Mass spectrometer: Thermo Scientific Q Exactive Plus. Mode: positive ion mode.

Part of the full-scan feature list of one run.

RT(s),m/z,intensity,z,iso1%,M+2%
427,100.0757,1.7e6,-,-,-
427,561.3119,1.1e6,1,28,7
428,648.3801,8.0e5,1,31,-
428,606.3694,6.2e5,1,30,-
429,592.3177,8.8e5,1,26,7
430,416.2854,7.2e5,1,23,-
430,343.2203,4.9e5,2,33,-
430,668.4064,4.5e5,1,34,9
430,488.3064,7.0e5,1,22,-
431,443.2487,1.5e6,1,23,-
432,474.2545,1.1e6,1,23,4
432,235.1080,9.8e5,1,11,-
433,636.4164,2.3e6,1,34,8
433,613.3406,5.3e5,1,24,-
434,313.2097,3.4e6,2,29,-
434,193.0497,6.6e5,-,-,-
434,255.0866,5.1e5,-,-,-
435,210.1126,7.7e5,-,-,-
435,534.3483,9.5e5,1,25,-
437,430.2648,7.8e5,1,16,-
438,320.1993,1.1e6,2,27,-
438,195.0653,9.8e5,1,10,-
438,311.6860,6.8e5,2,23,-
438,177.0548,5.9e5,-,-,-
438,303.1723,5.6e5,2,25,-
438,342.2488,5.0e5,1,15,-
439,356.2281,5.8e5,-,-,-
440,307.1655,2.1e6,1,17,-
440,365.2334,8.5e5,2,33,-
440,452.2777,5.3e5,2,48,-
440,355.2203,1.1e6,2,31,-
440,692.4063,7.2e5,1,35,-
440,346.7070,5.8e5,2,31,-
440,650.3957,5.4e5,1,31,-
440,347.7149,4.6e5,2,33,-
441,605.3380,1.0e6,1,28,5
442,636.3440,9.2e5,1,30,7
443,490.3222,5.5e5,1,20,-
445,356.1916,1.3e6,1,16,-
445,635.3848,3.3e6,1,31,7
445,680.4426,1.7e6,1,32,8
445,337.7003,5.0e5,2,22,-
445,349.2384,5.0e5,2,35,-
446,460.3116,5.4e5,1,20,-
447,316.1807,9.0e5,2,26,-
447,324.6939,4.4e5,-,-,-
448,487.2747,1.4e6,1,23,5
448,532.3324,5.4e5,1,27,-
448,319.1654,4.5e5,1,18,-
449,518.2804,9.6e5,1,25,-
449,578.3743,7.8e5,1,26,-
450,251.1854,2.4e6,1,12,-
450,131.0856,6.3e5,-,-,-
451,387.2462,9.7e5,2,39,-
452,377.2332,1.7e6,2,32,-
452,368.7200,8.7e5,2,31,-
452,360.2066,5.6e5,2,33,-
453,88.0758,2.6e6,-,-,-
453,325.1858,1.5e6,2,31,-
453,342.2124,3.7e6,2,29,-
453,333.6990,2.3e6,2,34,-
453,303.1705,1.2e6,1,19,-
453,474.2906,7.9e5,1,18,-
453,649.3640,4.8e5,1,29,-
454,307.1653,2.4e6,1,17,-
454,680.3698,7.7e5,1,31,9
456,182.0813,1.6e6,1,10,-
456,325.1760,1.5e6,1,18,-
456,164.0706,8.6e5,1,10,-
456,270.1701,8.0e5,1,14,-
457,371.2513,2.7e6,2,32,-
457,679.4108,1.9e6,1,37,10
457,724.4684,1.3e6,1,42,10
457,359.7134,5.9e5,2,25,-
457,386.2748,5.7e5,1,21,-
457,362.7379,5.0e5,2,45,-
457,534.3479,4.6e5,1,29,-
458,710.4166,3.4e6,1,33,11
458,338.1938,1.4e6,2,38,-
458,346.7070,9.3e5,2,25,-
458,496.3037,7.6e5,2,43,-
459,356.7154,4.5e5,-,-,-
460,659.3558,1.4e6,2,68,-
461,504.3376,4.5e5,-,-,-
462,299.1127,2.5e6,1,14,-
462,321.0946,1.1e6,1,15,-
462,409.2594,1.0e6,2,35,-
462,237.0759,9.8e5,1,12,-
462,622.4007,5.7e5,1,32,-
462,383.2428,5.0e5,-,-,-
462,399.2463,2.0e6,2,35,-
462,531.3008,1.2e6,1,27,-
462,390.7329,7.4e5,2,40,-
462,316.1392,7.3e5,1,17,-
462,615.8399,6.5e5,2,74,-
462,193.0496,5.9e5,-,-,-
462,344.1705,5.7e5,1,14,-
462,382.2198,5.1e5,2,42,-
464,355.7123,3.9e6,2,33,-
464,347.1990,2.3e6,2,35,-
